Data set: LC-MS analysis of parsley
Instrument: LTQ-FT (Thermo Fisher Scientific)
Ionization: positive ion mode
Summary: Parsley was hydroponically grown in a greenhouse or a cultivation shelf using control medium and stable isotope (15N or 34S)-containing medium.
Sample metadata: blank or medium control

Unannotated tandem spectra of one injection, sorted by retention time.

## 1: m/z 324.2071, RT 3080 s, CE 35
212.095 : 30,
268.136 : 1000

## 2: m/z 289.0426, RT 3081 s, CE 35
149.842 : 87,
170.899 : 194,
173.037 : 47,
179.139 : 57,
201.235 : 72,
215.174 : 81,
217.266 : 72,
218.082 : 111,
229.281 : 118,
243.169 : 72,
246.052 : 1000,
247.919 : 627,
270.250 : 252,
271.235 : 969,
276.755 : 77

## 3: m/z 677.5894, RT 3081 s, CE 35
382.046 : 584,
581.318 : 714,
587.309 : 290,
605.207 : 915,
627.972 : 887,
631.327 : 217,
637.644 : 318,
640.813 : 324,
654.160 : 385,
659.282 : 1000,
660.362 : 284

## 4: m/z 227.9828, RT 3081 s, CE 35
168.974 : 36,
186.906 : 1000,
191.069 : 24,
198.131 : 26,
209.142 : 64,
209.950 : 82,
211.092 : 44

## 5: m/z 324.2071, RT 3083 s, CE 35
212.120 : 34,
268.116 : 1000

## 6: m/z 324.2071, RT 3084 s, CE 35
212.140 : 41,
268.125 : 1000,
269.148 : 552,
307.244 : 55

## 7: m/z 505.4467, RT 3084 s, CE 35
196.817 : 280,
224.233 : 382,
243.952 : 246,
254.984 : 1000,
310.083 : 229,
312.278 : 178,
348.432 : 144,
442.230 : 161,
463.797 : 161,
476.978 : 161,
486.440 : 362,
487.348 : 487,
488.285 : 617

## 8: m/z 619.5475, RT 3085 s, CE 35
311.145 : 265,
325.977 : 208,
503.335 : 243,
566.036 : 357,
577.692 : 185,
586.417 : 263,
591.686 : 1000,
601.472 : 501,
602.083 : 263,
606.735 : 302,
610.377 : 500,
611.153 : 185

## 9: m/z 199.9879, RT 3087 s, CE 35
83.035 : 35,
112.077 : 20,
121.978 : 24,
158.878 : 1000,
172.161 : 27,
181.107 : 28,
182.152 : 45

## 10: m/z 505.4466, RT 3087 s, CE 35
208.931 : 244,
255.042 : 1000,
313.240 : 530,
357.362 : 298,
373.353 : 332,
398.682 : 366,
409.248 : 261,
427.340 : 172,
456.472 : 190,
462.846 : 208,
464.242 : 335,
469.332 : 520,
485.034 : 136,
487.187 : 755,
488.040 : 446,
488.732 : 135

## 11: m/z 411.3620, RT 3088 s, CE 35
135.164 : 75,
148.960 : 55,
154.150 : 73,
157.105 : 94,
159.052 : 161,
161.090 : 43,
169.014 : 52,
173.023 : 73,
175.021 : 98,
183.198 : 55,
199.213 : 47,
201.120 : 43,
211.247 : 143,
217.149 : 51,
223.194 : 47,
227.240 : 134,
233.128 : 35,
261.322 : 119,
269.325 : 104,
275.341 : 95,
285.701 : 31,
340.858 : 35,
358.358 : 63,
369.207 : 67,
370.244 : 253,
375.285 : 119,
393.319 : 1000,
394.340 : 47,
401.789 : 75

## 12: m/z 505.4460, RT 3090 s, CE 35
239.187 : 139,
255.257 : 477,
260.009 : 220,
291.009 : 191,
313.192 : 1000,
371.350 : 236,
377.376 : 219,
379.434 : 139,
447.104 : 204,
449.908 : 171,
451.342 : 186,
459.075 : 155,
463.975 : 127,
477.033 : 236,
478.067 : 364,
487.741 : 937,
490.013 : 236,
491.157 : 500,
498.940 : 266

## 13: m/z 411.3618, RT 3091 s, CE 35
149.136 : 32,
157.086 : 38,
158.996 : 82,
161.173 : 26,
162.955 : 32,
203.234 : 55,
213.006 : 47,
225.143 : 50,
233.117 : 41,
263.044 : 35,
267.086 : 29,
270.285 : 47,
270.983 : 26,
281.153 : 47,
291.218 : 32,
295.334 : 78,
298.960 : 58,
311.337 : 49,
312.129 : 88,
313.329 : 41,
365.407 : 83,
367.348 : 54,
370.375 : 120,
375.376 : 38,
383.395 : 32,
384.191 : 56,
387.737 : 53,
388.419 : 76,
393.440 : 1000

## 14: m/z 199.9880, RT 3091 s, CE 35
96.120 : 20,
158.873 : 1000,
172.141 : 28,
181.192 : 31,
182.042 : 37,
183.236 : 28

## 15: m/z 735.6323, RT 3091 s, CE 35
311.198 : 1000,
600.557 : 406,
689.563 : 746,
692.301 : 958,
692.999 : 454,
696.684 : 916,
698.814 : 618,
717.123 : 533

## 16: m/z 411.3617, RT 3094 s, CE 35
143.017 : 79,
145.087 : 95,
149.068 : 40,
157.105 : 205,
158.989 : 47,
161.191 : 111,
163.089 : 43,
169.068 : 64,
197.045 : 54,
199.200 : 36,
201.231 : 64,
212.981 : 47,
215.250 : 47,
225.122 : 33,
247.170 : 47,
252.240 : 75,
253.264 : 155,
257.243 : 40,
261.318 : 50,
263.229 : 33,
271.315 : 123,
285.117 : 54,
288.735 : 33,
309.927 : 136,
341.288 : 67,
349.915 : 30,
351.080 : 64,
355.703 : 43,
367.390 : 47,
369.303 : 110,
370.246 : 75,
379.735 : 30,
383.375 : 200,
391.004 : 149,
393.371 : 1000,
401.742 : 88

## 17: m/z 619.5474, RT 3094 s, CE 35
232.972 : 279,
264.168 : 197,
309.366 : 405,
311.362 : 432,
329.222 : 279,
349.139 : 248,
369.117 : 353,
417.137 : 275,
427.013 : 745,
556.799 : 353,
572.779 : 614,
601.032 : 585,
602.123 : 1000,
609.824 : 731

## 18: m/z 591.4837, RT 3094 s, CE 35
309.327 : 1000,
341.127 : 188,
371.172 : 72,
475.293 : 72,
503.464 : 129,
518.324 : 106,
519.070 : 122,
531.634 : 80,
535.769 : 113,
545.076 : 122,
546.075 : 64,
547.311 : 88,
550.266 : 280,
555.173 : 97,
563.293 : 451,
573.103 : 171

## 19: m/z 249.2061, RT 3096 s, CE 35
101.040 : 44,
114.925 : 275,
116.894 : 67,
133.039 : 51,
165.085 : 27,
173.012 : 1000,
174.945 : 49,
206.966 : 23,
221.045 : 69,
226.058 : 23,
231.164 : 112

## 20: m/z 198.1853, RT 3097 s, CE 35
66.947 : 243,
68.946 : 446,
70.935 : 65,
78.952 : 246,
80.939 : 478,
82.882 : 948,
83.973 : 51,
85.875 : 116,
93.014 : 370,
94.890 : 446,
97.007 : 1000,
98.049 : 69,
99.945 : 345,
107.008 : 933,
109.104 : 171,
110.043 : 85,
110.987 : 436,
113.994 : 235,
118.975 : 28,
121.039 : 423,
124.092 : 50,
125.030 : 200,
128.099 : 235,
135.155 : 137,
137.015 : 30,
138.101 : 59,
139.020 : 161,
142.019 : 65,
157.131 : 42,
162.986 : 136,
164.875 : 26,
170.051 : 53,
180.135 : 333,
189.122 : 30

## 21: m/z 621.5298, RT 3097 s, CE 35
254.798 : 174,
370.938 : 361,
429.159 : 688,
575.581 : 649,
590.804 : 174,
595.029 : 660,
603.399 : 1000

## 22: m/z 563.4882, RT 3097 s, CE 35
255.073 : 567,
270.707 : 344,
279.268 : 492,
311.313 : 473,
313.215 : 897,
323.692 : 285,
370.734 : 405,
409.342 : 435,
448.092 : 796,
507.302 : 373,
509.200 : 315,
516.738 : 321,
520.503 : 986,
524.895 : 315,
528.046 : 314,
544.755 : 1000,
546.307 : 524,
547.209 : 699

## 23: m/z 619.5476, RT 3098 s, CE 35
265.125 : 215,
311.350 : 343,
326.362 : 317,
459.224 : 317,
479.196 : 266,
481.342 : 215,
518.985 : 368,
521.484 : 444,
573.117 : 240,
578.609 : 657,
591.490 : 216,
599.336 : 317,
601.452 : 265,
610.481 : 1000

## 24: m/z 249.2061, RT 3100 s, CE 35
101.053 : 40,
114.948 : 353,
117.006 : 81,
161.116 : 25,
172.991 : 1000,
175.006 : 107,
193.078 : 41,
202.762 : 74,
207.998 : 32,
221.126 : 37,
229.061 : 31,
230.981 : 120

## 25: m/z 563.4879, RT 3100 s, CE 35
255.319 : 306,
283.230 : 157,
284.100 : 139,
309.250 : 159,
313.086 : 791,
341.743 : 194,
367.352 : 157,
370.767 : 194,
371.442 : 194,
397.855 : 475,
443.127 : 231,
521.759 : 410,
527.859 : 288,
534.709 : 157,
539.602 : 333,
545.230 : 1000

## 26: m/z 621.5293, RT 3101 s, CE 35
255.052 : 359,
312.916 : 324,
324.311 : 426,
339.665 : 255,
348.720 : 1000,
395.124 : 698,
498.696 : 392,
509.261 : 323,
517.570 : 426,
584.930 : 289,
591.121 : 425,
595.715 : 425,
597.790 : 829,
599.334 : 529,
603.001 : 842

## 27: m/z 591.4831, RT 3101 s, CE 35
313.180 : 402,
341.248 : 556,
352.986 : 672,
389.139 : 441,
519.695 : 440,
529.044 : 401,
542.149 : 363,
567.753 : 518,
573.458 : 1000

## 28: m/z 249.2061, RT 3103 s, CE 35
100.964 : 43,
114.933 : 296,
116.932 : 113,
172.995 : 1000,
175.010 : 78,
193.085 : 37,
213.224 : 34,
221.046 : 26,
231.149 : 189

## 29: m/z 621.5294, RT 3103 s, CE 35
312.959 : 734,
370.897 : 304,
373.887 : 854,
403.377 : 250,
467.447 : 357,
561.798 : 250,
594.346 : 639,
598.411 : 758,
604.176 : 1000,
612.046 : 540

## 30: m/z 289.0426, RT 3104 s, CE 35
159.104 : 76,
171.204 : 76,
174.871 : 100,
189.189 : 76,
207.096 : 94,
225.162 : 45,
227.927 : 105,
230.951 : 64,
243.170 : 257,
245.988 : 970,
247.959 : 672,
255.902 : 88,
257.015 : 117,
259.057 : 65,
260.190 : 64,
261.171 : 409,
265.774 : 64,
267.137 : 101,
270.293 : 539,
271.182 : 1000,
279.265 : 76
